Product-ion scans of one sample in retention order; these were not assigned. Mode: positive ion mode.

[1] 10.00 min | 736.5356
Mass|Abundance
184.074|9
185.072|1
261.220|1
263.234|1
282.280|1
306.277|1
313.241|1
313.271|1
482.317|1
574.490|1
575.496|1
591.504|1
592.506|1
593.526|1
597.491|3
598.487|1
599.503|1
619.478|4
620.479|2
621.468|1
637.485|1
717.451|3
718.448|1
733.478|1
733.547|1
734.476|1
734.563|1
736.536|100

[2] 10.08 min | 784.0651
Mass|Abundance
184.074|100
185.078|6

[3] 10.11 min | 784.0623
Mass|Abundance
184.074|100
185.078|7

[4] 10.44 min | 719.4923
Mass|Abundance
157.125|3
184.074|100
185.077|11
239.238|3
282.281|10
308.297|3
603.539|4
621.492|4
717.969|4
719.492|30

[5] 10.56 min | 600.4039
Mass|Abundance
309.276|12
600.407|100

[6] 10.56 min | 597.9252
Mass|Abundance
309.276|67
594.902|84
595.407|100
595.920|51

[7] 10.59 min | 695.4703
Mass|Abundance
99.080|6
108.087|7
117.093|5
190.902|7
203.056|5
245.225|5
309.277|19
597.490|14
598.495|5
599.508|27
600.506|12
601.510|8
692.456|5
693.458|7
695.464|100

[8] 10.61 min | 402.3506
Mass|Abundance
121.064|6
136.051|36
137.060|100
138.067|32
149.094|5
150.068|15
151.077|6
159.080|5
163.078|8
177.093|57
178.094|7
191.109|6
400.310|5
402.352|33

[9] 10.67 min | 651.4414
Mass|Abundance
157.122|4
309.279|6
648.426|6
651.439|100

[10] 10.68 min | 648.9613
Mass|Abundance
133.082|35
309.280|100
645.443|73
645.950|64
646.430|52
646.948|39
647.438|43

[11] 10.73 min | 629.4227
Mass|Abundance
309.281|12
313.270|15
335.260|9
375.251|9
573.486|9
627.367|5
629.423|100

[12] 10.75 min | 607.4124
Mass|Abundance
309.278|9
310.283|6
604.074|6
607.411|100

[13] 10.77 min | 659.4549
Mass|Abundance
117.092|4
119.087|4
309.283|6
348.367|10
656.497|4
657.417|6
657.510|100
659.456|58

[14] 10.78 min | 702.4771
Mass|Abundance
157.121|4
175.132|4
203.055|3
309.279|16
310.282|4
603.535|6
699.490|5
702.473|100

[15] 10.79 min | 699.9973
Mass|Abundance
117.090|30
123.118|31
175.139|27
203.054|32
263.236|24
309.283|87
577.514|22
599.502|82
600.511|35
601.525|46
696.473|59
696.972|25
697.497|72
697.982|29
698.490|100

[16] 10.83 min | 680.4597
Mass|Abundance
99.082|4
119.083|3
157.119|4
264.269|10
309.278|19
310.293|5
320.335|7
336.365|11
337.361|3
348.363|93
349.365|29
366.373|19
367.377|6
660.675|10
661.676|4
662.680|5
677.452|3
677.533|11
677.791|4
680.458|100

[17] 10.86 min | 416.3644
Mass|Abundance
149.023|7
150.068|26
151.076|100
152.078|11
153.055|7
177.087|6
191.105|17
414.292|5
416.367|35

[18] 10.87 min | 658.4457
Mass|Abundance
309.277|15
348.364|5
655.489|27
656.494|12
658.446|100

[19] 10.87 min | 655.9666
Mass|Abundance
309.279|100
310.280|23
652.451|49
652.948|32
653.443|61
653.950|40

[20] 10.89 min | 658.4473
Mass|Abundance
157.121|7
309.283|9
310.282|8
655.493|28
656.495|16
658.444|100

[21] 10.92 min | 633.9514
Mass|Abundance
277.216|44
309.279|100
339.286|35
630.433|26
630.479|32
630.930|57
631.444|59
631.539|31
631.940|32

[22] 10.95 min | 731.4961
Mass|Abundance
157.122|6
175.137|6
184.075|9
309.277|15
310.281|9
339.291|6
728.012|12
731.493|100

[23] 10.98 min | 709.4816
Mass|Abundance
115.076|4
309.277|12
573.484|5
707.142|4
707.464|9
709.478|100

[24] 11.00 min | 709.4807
Mass|Abundance
121.104|4
157.121|4
309.280|13
310.288|5
573.491|7
707.139|8
707.473|10
709.480|100

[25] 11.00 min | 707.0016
Mass|Abundance
101.059|24
117.091|29
157.124|37
309.281|100
310.283|52
703.485|95
703.977|56
704.479|62
704.982|35
705.491|57

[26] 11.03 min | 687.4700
Mass|Abundance
309.280|10
310.277|6
685.441|3
687.466|100

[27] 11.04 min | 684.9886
Mass|Abundance
117.091|25
157.121|21
175.134|26
190.905|25
309.279|100
310.281|27
681.466|43
681.972|45
682.119|26
682.468|76
682.966|31
683.119|26
683.344|19
683.431|42

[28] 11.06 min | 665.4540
Mass|Abundance
309.280|13
413.594|3
648.465|4
665.456|100

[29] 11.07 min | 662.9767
Mass|Abundance
157.124|27
309.280|100
310.284|35
648.456|67
659.447|32
659.959|41
660.461|52

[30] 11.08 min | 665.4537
Mass|Abundance
115.964|5
309.280|18
310.284|6
495.263|13
496.273|6
551.328|7
607.392|5
648.458|7
663.443|5
665.454|100

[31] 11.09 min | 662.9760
Mass|Abundance
309.280|100
310.283|41
495.268|25
648.449|33
659.460|84
659.958|58
660.461|53
660.963|44
661.474|46

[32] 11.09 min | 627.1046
Mass|Abundance
157.124|4
447.286|4
477.990|6
495.269|8
496.261|4
541.015|5
542.013|11
551.336|6
623.032|7
623.942|6
624.033|100
625.040|14

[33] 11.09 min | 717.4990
Mass|Abundance
117.089|6
184.073|19
261.221|6
282.284|11
309.282|8
573.487|33
574.498|17
575.477|5
715.499|7
717.498|100

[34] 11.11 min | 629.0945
Mass|Abundance
117.093|7
175.132|4
313.278|6
389.258|5
438.286|7
525.349|4
627.421|7
629.095|100

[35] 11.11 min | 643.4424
Mass|Abundance
309.279|7
641.445|3
643.441|100

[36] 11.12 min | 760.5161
Mass|Abundance
81.071|4
117.089|7
120.967|17
157.124|10
164.009|17
184.074|34
263.235|5
309.281|16
599.504|20
600.508|9
621.487|29
622.494|11
719.467|20
720.473|7
757.032|4
757.601|4
758.046|5
758.519|6
760.511|100

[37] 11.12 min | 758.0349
Mass|Abundance
120.968|33
157.122|44
164.011|50
184.073|80
309.281|92
310.283|28
599.506|42
621.479|63
719.459|73
754.510|100
755.014|78
755.515|72
755.844|45
756.021|27
756.290|22
756.525|52

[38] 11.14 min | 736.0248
Mass|Abundance
95.084|3
117.091|5
123.115|5
184.072|3
263.239|13
306.286|3
309.278|10
310.288|4
337.277|5
599.505|100
600.509|12
732.504|6
732.999|6
733.505|6

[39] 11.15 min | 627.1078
Mass|Abundance
117.095|5
175.133|6
311.295|7
313.257|6
371.241|7
467.318|8
479.990|5
542.011|11
623.036|14
624.035|100
625.041|14

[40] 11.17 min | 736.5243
Mass|Abundance
95.086|3
263.236|9
306.281|6
309.280|11
337.276|7
599.505|100
600.507|26
733.011|6
733.504|11
734.009|4
734.507|3

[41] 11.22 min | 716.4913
Mass|Abundance
184.075|13
282.274|5
304.264|7
309.278|14
573.492|30
574.489|14
575.504|5
716.491|100

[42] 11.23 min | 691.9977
Mass|Abundance
157.119|22
190.903|18
309.277|100
310.285|32
637.481|20
688.472|17
688.978|30
689.475|18

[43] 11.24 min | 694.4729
Mass|Abundance
307.262|3
309.277|12
597.485|5
694.474|100

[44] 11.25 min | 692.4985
Mass|Abundance
309.278|100
310.280|32
688.978|59
689.478|76

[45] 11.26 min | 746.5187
Mass|Abundance
101.061|8
117.092|7
184.075|39
307.262|6
308.288|9
309.254|5
309.282|10
310.306|5
602.516|6
746.518|100

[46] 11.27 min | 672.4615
Mass|Abundance
309.278|8
672.463|100

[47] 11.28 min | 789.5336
Mass|Abundance
133.086|4
184.074|20
307.257|4
308.273|4
309.279|14
310.281|6
786.511|6
787.040|4
787.527|5
787.566|7
789.537|100

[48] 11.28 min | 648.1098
Mass|Abundance
115.074|6
175.135|8
309.271|6
310.284|4
351.230|5
648.105|100

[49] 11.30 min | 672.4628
Mass|Abundance
309.279|17
672.460|100

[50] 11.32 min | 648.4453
Mass|Abundance
99.081|4
117.091|8
133.972|4
175.136|5
186.123|3
233.173|3
309.279|7
389.248|5
447.299|6
467.308|4
644.948|7
645.466|4
646.752|4
648.441|100

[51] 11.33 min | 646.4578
Mass|Abundance
117.092|57
175.131|42
309.285|75
389.256|31
438.284|26
447.292|45
644.449|100
644.953|40

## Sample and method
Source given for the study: food metagenome
Acquired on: maXis
Study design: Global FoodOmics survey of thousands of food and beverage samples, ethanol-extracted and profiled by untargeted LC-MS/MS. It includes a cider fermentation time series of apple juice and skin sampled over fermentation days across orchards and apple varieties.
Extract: ethanol-water
Method: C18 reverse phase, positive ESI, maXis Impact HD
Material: food
Dataset: GFOP - Food - Plate1-26;28
MassIVE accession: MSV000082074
